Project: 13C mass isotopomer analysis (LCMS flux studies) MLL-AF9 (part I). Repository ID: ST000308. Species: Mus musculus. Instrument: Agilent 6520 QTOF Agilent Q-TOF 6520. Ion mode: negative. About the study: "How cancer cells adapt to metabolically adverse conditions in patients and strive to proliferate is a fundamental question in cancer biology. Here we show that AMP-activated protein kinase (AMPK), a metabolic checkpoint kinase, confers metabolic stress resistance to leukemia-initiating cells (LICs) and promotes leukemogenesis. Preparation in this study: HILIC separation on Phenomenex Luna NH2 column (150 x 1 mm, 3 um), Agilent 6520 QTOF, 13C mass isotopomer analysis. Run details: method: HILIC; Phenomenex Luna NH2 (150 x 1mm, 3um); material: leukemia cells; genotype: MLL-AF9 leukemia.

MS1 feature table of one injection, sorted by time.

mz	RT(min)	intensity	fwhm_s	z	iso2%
210.087	14.51	5.1e3	16	-	-
155.081	14.51	4.5e3	14	-	-
197.056	14.51	3.8e3	14	-	-
603.290	14.51	3.2e3	13	-	-
489.142	14.51	2.5e3	9	-	-
958.192	14.51	1.7e3	10	-	-
818.208	14.51	1.5e3	9	-	-
601.286	14.51	1.4e3	9	-	-
193.094	14.51	1.3e3	5	-	-
594.194	14.51	1.3e3	7	-	-
366.041	14.53	5.1e3	15	1	-
153.066	14.53	3.4e3	14	-	-
600.267	14.53	3.0e3	10	-	-
199.075	14.53	2.3e3	15	-	-
127.051	14.53	2.3e3	16	-	-
613.160	14.53	2.0e3	8	-	-
794.391	14.53	1.8e3	9	1	-
445.229	14.53	1.7e3	12	-	-
167.048	14.53	1.6e3	11	-	-
99.056	14.53	1.5e3	13	-	-
449.201	14.53	1.3e3	8	-	-
359.177	14.53	1.3e3	7	-	-
231.042	14.53	1.2e3	18	-	-
184.108	14.54	2.8e3	17	-	-
489.150	14.54	2.4e3	7	-	-
425.294	14.54	2.0e3	13	-	-
618.243	14.54	1.8e3	7	-	-
730.367	14.54	1.5e3	13	-	-
211.082	14.54	1.3e3	7	-	-
311.093	14.56	2.8e3	16	-	-
141.066	14.56	2.7e3	16	-	-
185.057	14.56	2.5e3	12	-	-
262.087	14.56	2.0e3	17	-	-
432.189	14.56	1.7e3	10	-	-
167.045	14.56	1.7e3	17	-	-
628.295	14.58	4.4e3	9	1	-
643.295	14.58	4.0e3	7	1	-
344.180	14.58	2.9e3	5	1	-
723.337	14.58	2.4e3	12	1	22
143.105	14.58	2.3e3	47	-	-
673.092	14.58	1.7e3	11	-	-
386.016	14.58	1.5e3	21	-	-
657.120	14.58	1.3e3	11	-	-
682.301	14.59	2.5e3	8	2	-
469.081	14.59	1.9e3	11	-	-
145.095	14.61	2.2e3	17	-	-
844.292	14.61	1.6e3	9	-	-
401.202	14.61	1.5e3	5	-	-
585.252	14.63	4.7e3	8	1	-
921.368	14.63	2.5e3	8	2	-
325.167	14.63	1.9e3	15	-	-
664.301	14.63	1.4e3	9	1	-
181.058	14.63	1.4e3	8	-	-
1085.548	14.64	3.1e3	9	2	-
558.261	14.64	2.3e3	11	-	-
417.194	14.64	1.7e3	9	-	-
330.163	14.64	1.7e3	8	-	-
347.136	14.64	1.4e3	7	-	-
275.094	14.64	1.4e3	13	-	-
614.282	14.64	1.3e3	10	-	-
616.247	14.66	5.9e3	10	1	38
342.165	14.66	2.5e3	6	-	-
356.180	14.66	1.9e3	8	-	-
486.237	14.66	1.8e3	7	-	-
559.264	14.66	1.4e3	11	-	-
444.216	14.66	1.3e3	6	-	-
463.188	14.66	1.3e3	7	-	-
255.231	14.68	3.2e3	58	1	-
342.162	14.68	2.3e3	8	-	-
283.263	14.68	2.0e3	35	-	-
243.097	14.68	1.9e3	4	-	-
460.215	14.68	1.8e3	13	-	-
136.890	14.68	1.8e3	44	-	-
567.291	14.68	1.5e3	7	-	-
430.195	14.68	1.5e3	10	-	-
568.297	14.68	1.3e3	6	-	-
479.173	14.69	4.6e3	6	-	-
543.246	14.69	4.3e3	10	-	-
227.103	14.69	3.2e3	6	-	-
359.155	14.69	3.0e3	8	-	-
302.134	14.69	2.9e3	8	-	-
760.296	14.69	2.3e3	11	1	-
417.189	14.69	1.9e3	13	-	-
660.133	14.69	1.8e3	8	-	-
406.159	14.69	1.7e3	10	-	-
489.265	14.69	1.3e3	9	-	-
249.035	14.71	3.8e3	8	-	-
253.074	14.71	2.8e3	7	-	-
332.146	14.71	2.6e3	4	-	-
766.329	14.71	2.2e3	9	1	-
373.171	14.71	2.2e3	8	-	-
474.220	14.71	1.8e3	15	-	-
327.029	14.71	1.7e3	15	-	-
501.253	14.71	1.5e3	6	-	-
472.228	14.71	1.4e3	11	-	-
251.060	14.73	4.2e3	7	-	-
273.101	14.73	3.4e3	10	-	-
260.920	14.73	1.7e3	25	-	-
330.067	14.73	1.7e3	4	-	-
503.255	14.73	1.4e3	9	-	-
890.035	14.73	1.4e3	8	3	-
502.227	14.74	3.1e3	9	-	-
723.321	14.74	2.7e3	10	-	-
239.059	14.74	1.8e3	5	-	-
271.154	14.74	1.8e3	9	-	-
392.143	14.74	1.7e3	8	-	-
304.062	14.74	1.5e3	38	-	-
415.175	14.74	1.5e3	20	-	-
1015.945	14.74	1.3e3	8	2	-
320.081	14.76	3.0e3	21	1	-
240.099	14.76	2.6e3	16	-	-
207.067	14.76	1.8e3	111	-	-
310.089	14.76	1.7e3	10	-	-
401.170	14.76	1.7e3	6	-	-
196.108	14.76	1.4e3	18	-	-
249.032	14.78	3.8e3	5	-	-
243.156	14.78	1.7e3	8	-	-
431.184	14.79	1.7e3	13	-	-
300.119	14.79	1.6e3	9	-	-
210.932	14.79	1.5e3	17	-	-
617.238	14.79	1.5e3	87	-	-
276.931	14.81	2.5e3	30	-	-
285.099	14.81	1.8e3	4	-	-
195.034	14.81	1.5e3	15	-	-
244.119	14.81	1.3e3	11	-	-
134.893	14.83	4.0e3	54	-	-
372.140	14.83	2.7e3	11	-	-
388.139	14.83	2.4e3	7	-	-
618.233	14.83	1.8e3	30	1	-
360.141	14.83	1.5e3	7	-	-
367.241	14.83	1.4e3	23	-	-
1192.155	14.83	1.3e3	8	3	-
788.333	14.84	4.3e3	11	2	-
171.041	14.84	3.9e3	9	-	-
405.155	14.84	2.6e3	197	-	-
283.263	14.84	2.1e3	73	-	-
185.057	14.84	2.0e3	10	-	-
331.918	14.84	1.7e3	31	-	-
195.030	14.84	1.6e3	17	-	-
316.113	14.84	1.5e3	8	-	-
315.115	14.84	1.3e3	6	-	-
220.036	14.84	1.2e3	7	-	-
227.093	14.86	4.5e3	7	-	-
325.032	14.86	3.9e3	24	1	-
279.098	14.86	3.6e3	9	1	-
399.048	14.86	3.4e3	9	1	22
345.094	14.86	2.9e3	4	-	-
332.915	14.86	2.8e3	31	-	-
520.114	14.86	2.3e3	24	-	-
376.135	14.86	2.1e3	8	-	-
115.077	14.86	1.9e3	23	-	-
224.023	14.86	1.6e3	8	-	-
314.907	14.86	1.5e3	12	-	-
216.093	14.86	1.3e3	8	-	-
315.040	14.88	2.8e3	10	-	-
737.809	14.88	2.6e3	7	2	-
482.160	14.88	2.3e3	7	1	-
225.046	14.88	1.3e3	13	-	-
727.269	14.89	5.2e3	8	1	-
258.077	14.89	2.0e3	11	-	-
314.904	14.89	1.6e3	32	-	-
329.921	14.89	1.4e3	42	-	-
317.104	14.89	1.4e3	9	-	-
276.080	14.89	1.4e3	10	-	-
277.091	14.89	1.4e3	8	-	-
515.278	14.89	1.3e3	7	-	-
450.170	14.91	2.2e3	9	-	-
291.089	14.91	2.2e3	9	-	-
407.153	14.91	2.1e3	9	-	-
215.125	14.91	2.0e3	7	-	-
282.066	14.91	1.5e3	10	-	-
509.192	14.91	1.4e3	7	-	-
472.244	14.91	1.3e3	17	-	-
232.923	14.93	2.9e3	11	-	-
345.088	14.93	2.7e3	10	-	-
199.072	14.93	2.1e3	11	-	-
157.083	14.93	1.9e3	8	-	-
144.065	14.94	4.6e3	8	-	-
190.062	14.94	3.8e3	9	-	-
289.089	14.94	1.7e3	8	-	-
220.071	14.96	5.2e3	7	-	-
947.364	14.96	2.6e3	9	1	25
170.045	14.96	2.5e3	8	-	-
359.120	14.96	1.6e3	5	-	-
501.261	14.96	1.4e3	46	-	-
517.265	14.96	1.3e3	25	-	-
173.089	14.98	3.0e3	9	-	-
473.178	14.98	2.8e3	8	-	-
173.004	14.98	1.4e3	6	-	-
486.247	14.98	1.3e3	34	-	-
156.029	14.99	5.5e3	7	-	-
132.031	14.99	3.2e3	10	-	-
59.014	14.99	2.0e3	14	-	-
345.094	15.01	1.7e3	9	-	-
159.067	15.01	1.5e3	12	-	-
520.107	15.01	1.5e3	12	-	-
205.066	15.01	1.4e3	11	-	-
204.050	15.03	5.5e3	8	-	-
157.120	15.03	2.2e3	10	-	-
177.039	15.04	2.0e3	5	-	-
112.040	15.06	3.9e3	13	1	-
207.067	15.06	2.6e3	60	-	-
85.029	15.06	2.4e3	6	-	-
101.024	15.06	2.4e3	6	-	-
220.034	15.06	1.5e3	5	-	-
635.244	15.06	1.5e3	22	-	-
364.084	15.06	1.3e3	6	-	-
168.981	15.08	3.1e3	7	-	-
367.086	15.08	1.6e3	9	-	-
188.986	15.08	1.3e3	7	-	-
288.046	15.11	3.0e3	5	-	-
323.007	15.11	2.2e3	6	-	-
138.987	15.11	2.0e3	12	-	-
309.105	15.13	2.9e3	8	-	-
625.141	15.13	1.3e3	12	-	-
157.123	15.14	1.9e3	23	-	-
805.984	15.16	5.5e3	4	-	-
238.992	15.16	3.0e3	9	-	-
705.991	15.16	1.4e3	6	-	-
119.028	15.18	2.6e3	9	-	-
87.008	15.18	1.8e3	9	-	-
279.035	15.18	1.4e3	8	-	-
174.971	15.19	3.6e3	8	-	-
206.936	15.19	2.2e3	8	-	-
118.016	15.19	1.8e3	7	-	-
197.152	15.19	1.7e3	12	-	-
190.969	15.19	1.4e3	10	-	-
322.043	15.21	4.7e3	9	-	-
386.968	15.21	4.5e3	9	1	-
159.010	15.21	2.9e3	8	-	-
617.153	15.21	2.1e3	9	-	-
192.966	15.21	1.7e3	7	-	-
137.025	15.23	1.3e3	13	-	-
547.164	15.24	1.6e3	15	-	-
160.841	15.26	1.9e3	107	-	-
195.810	15.26	1.4e3	155	-	-
227.128	15.29	2.6e3	9	-	-
353.073	15.31	2.2e3	18	-	-
629.134	15.31	1.7e3	8	-	-
173.006	15.33	2.4e3	7	-	-
300.048	15.34	5.2e3	8	1	-
85.030	15.34	4.8e3	8	-	-
314.963	15.34	4.1e3	13	-	-
348.087	15.34	3.9e3	11	-	-
223.027	15.34	2.7e3	8	-	-
115.075	15.34	1.7e3	20	-	-
138.973	15.36	4.2e3	4	-	-
249.034	15.36	3.6e3	5	-	-
253.039	15.36	3.5e3	9	-	-
302.055	15.36	1.7e3	7	-	-
454.108	15.36	1.7e3	12	1	-
290.086	15.36	1.4e3	12	-	-
917.823	15.38	3.1e3	9	3	-
679.997	15.38	2.9e3	9	1	67
318.077	15.38	2.6e3	12	-	-
295.091	15.38	1.5e3	9	-	-
630.062	15.39	4.9e3	8	1	53
684.048	15.39	4.3e3	7	1	38
253.035	15.39	3.1e3	9	-	-
494.047	15.39	2.5e3	9	1	41
625.048	15.39	2.3e3	6	2	-
282.038	15.39	2.0e3	4	-	-
626.048	15.39	1.8e3	7	2	-
260.921	15.39	1.7e3	11	-	-
158.926	15.39	1.6e3	7	-	-
609.304	15.39	1.5e3	7	-	-
305.048	15.41	2.3e3	17	-	-
644.025	15.41	2.1e3	10	-	-
362.004	15.41	2.0e3	8	-	-
688.060	15.41	1.3e3	6	-	-
710.048	15.43	5.2e3	8	1	36
384.983	15.43	5.1e3	10	1	-
213.014	15.43	2.5e3	11	-	-
402.996	15.43	1.4e3	9	-	-
143.067	15.44	2.2e3	9	-	-
195.012	15.44	2.1e3	4	-	-
385.986	15.44	1.3e3	7	-	-
709.050	15.44	1.2e3	6	-	-
127.076	15.46	6.0e3	7	-	-
323.028	15.46	4.9e3	10	1	-
187.061	15.46	2.3e3	8	-	-
327.983	15.48	4.3e3	8	-	-
618.083	15.48	2.8e3	9	-	-
587.029	15.48	2.6e3	8	-	-
619.088	15.48	2.1e3	7	1	29
605.011	15.48	1.4e3	9	-	-
171.135	15.48	1.4e3	16	-	-
589.037	15.49	5.8e3	8	1	-
328.984	15.49	3.8e3	7	-	-
591.044	15.49	2.4e3	8	-	-
524.050	15.49	2.2e3	9	-	-
146.045	15.49	2.1e3	12	-	-
640.978	15.49	1.9e3	9	-	-
671.028	15.49	1.8e3	7	1	37
265.081	15.49	1.8e3	8	-	-
329.986	15.49	1.7e3	7	-	-
917.925	15.49	1.6e3	10	-	-
404.043	15.51	4.0e3	10	-	-
306.991	15.51	1.8e3	11	-	-
645.021	15.51	1.7e3	4	-	-
794.305	15.51	1.4e3	8	-	-
271.158	15.51	1.4e3	13	-	-
268.974	15.51	1.2e3	7	-	-
252.914	15.53	4.2e3	9	-	-
386.997	15.53	4.2e3	9	-	-
194.928	15.53	2.7e3	4	-	-
156.928	15.53	2.4e3	5	-	-
216.909	15.53	1.8e3	6	-	-
176.933	15.53	1.6e3	6	-	-
664.116	15.54	5.2e3	9	1	17
304.061	15.54	1.9e3	27	-	-
398.013	15.54	1.6e3	6	-	-
96.968	15.56	6.1e3	16	-	-
231.018	15.56	5.2e3	12	-	-
358.995	15.56	4.6e3	7	-	-
319.041	15.56	4.4e3	9	-	-
419.017	15.56	3.6e3	4	1	-
356.988	15.56	3.2e3	8	-	-
302.054	15.56	3.0e3	6	-	-
138.980	15.56	2.2e3	16	-	-
232.021	15.56	2.1e3	10	-	-
349.054	15.56	1.9e3	10	-	-
670.220	15.56	1.5e3	17	-	-
367.008	15.56	1.4e3	5	-	-
956.971	15.56	1.4e3	21	-	-
321.048	15.58	5.1e3	8	-	-
233.024	15.58	2.4e3	6	-	-
78.959	15.58	1.5e3	16	-	-
838.894	15.58	1.3e3	10	-	-
559.065	15.58	1.3e3	32	-	-
198.953	15.59	5.9e3	9	1	-
287.952	15.59	5.4e3	7	-	-
292.042	15.59	3.1e3	7	-	-
188.962	15.59	2.8e3	7	-	-
146.044	15.59	1.6e3	8	-	-
491.045	15.59	1.3e3	6	-	-
339.005	15.61	2.0e3	10	-	-
192.959	15.61	1.8e3	21	-	-
293.045	15.61	1.7e3	9	-	-
481.049	15.61	1.6e3	8	-	-
197.957	15.61	1.3e3	9	-	-
110.986	15.61	1.3e3	6	-	-
366.926	15.61	1.3e3	6	-	-
675.314	15.63	4.0e3	8	2	-
198.998	15.63	3.5e3	5	-	-
168.991	15.63	1.8e3	22	-	-
636.241	15.63	1.5e3	9	-	-
336.997	15.63	1.3e3	15	-	-
260.024	15.64	5.7e3	12	-	-
318.986	15.64	2.9e3	9	-	-
168.989	15.64	1.7e3	10	-	-
782.368	15.64	1.6e3	5	1	-
195.031	15.64	1.6e3	37	-	-
275.086	15.66	6.0e3	9	-	-
442.133	15.66	3.8e3	13	-	-
354.050	15.66	2.2e3	11	-	-
345.090	15.68	2.2e3	15	-	-
584.080	15.68	1.4e3	6	-	-
520.109	15.68	1.3e3	14	-	-
249.034	15.69	3.7e3	12	-	-
400.021	15.69	2.7e3	8	-	-
380.000	15.69	2.4e3	9	-	-
338.064	15.69	2.4e3	7	-	-
210.931	15.69	2.3e3	11	-	-
806.429	15.69	2.2e3	9	2	-
470.141	15.69	2.0e3	8	1	-
274.059	15.69	1.8e3	9	-	-
329.920	15.69	1.7e3	13	-	-
711.315	15.69	1.6e3	9	2	-
489.273	15.69	1.5e3	43	1	-
336.900	15.69	1.3e3	20	-	-
719.349	15.71	5.7e3	8	3	-
1079.528	15.73	5.9e3	9	2	-
200.984	15.73	1.3e3	7	-	-
165.019	15.74	3.2e3	8	-	-
134.890	15.74	2.6e3	6	-	-
330.065	15.74	2.1e3	9	-	-
646.083	15.74	1.4e3	6	-	-
121.029	15.76	5.6e3	7	-	-
669.104	15.76	1.7e3	6	-	-
380.985	15.78	4.8e3	10	-	-
382.991	15.79	4.3e3	9	1	26
478.983	15.79	3.6e3	8	-	-
280.021	15.79	3.1e3	9	-	-
630.112	15.79	2.7e3	7	1	33
493.024	15.79	2.5e3	7	1	-
150.979	15.79	2.2e3	8	-	-
495.031	15.79	1.7e3	6	-	-
672.221	15.79	1.3e3	35	-	-
674.105	15.81	3.9e3	6	1	23
697.131	15.81	3.2e3	8	1	18
516.053	15.81	2.5e3	8	-	-
692.071	15.81	1.8e3	8	-	-
324.943	15.81	1.4e3	9	-	-
651.082	15.81	1.3e3	8	-	-
210.999	15.83	5.4e3	10	-	-
134.046	15.83	4.8e3	9	-	-
715.100	15.83	3.4e3	7	1	27
502.009	15.83	3.0e3	10	1	-
618.240	15.83	2.0e3	34	-	-
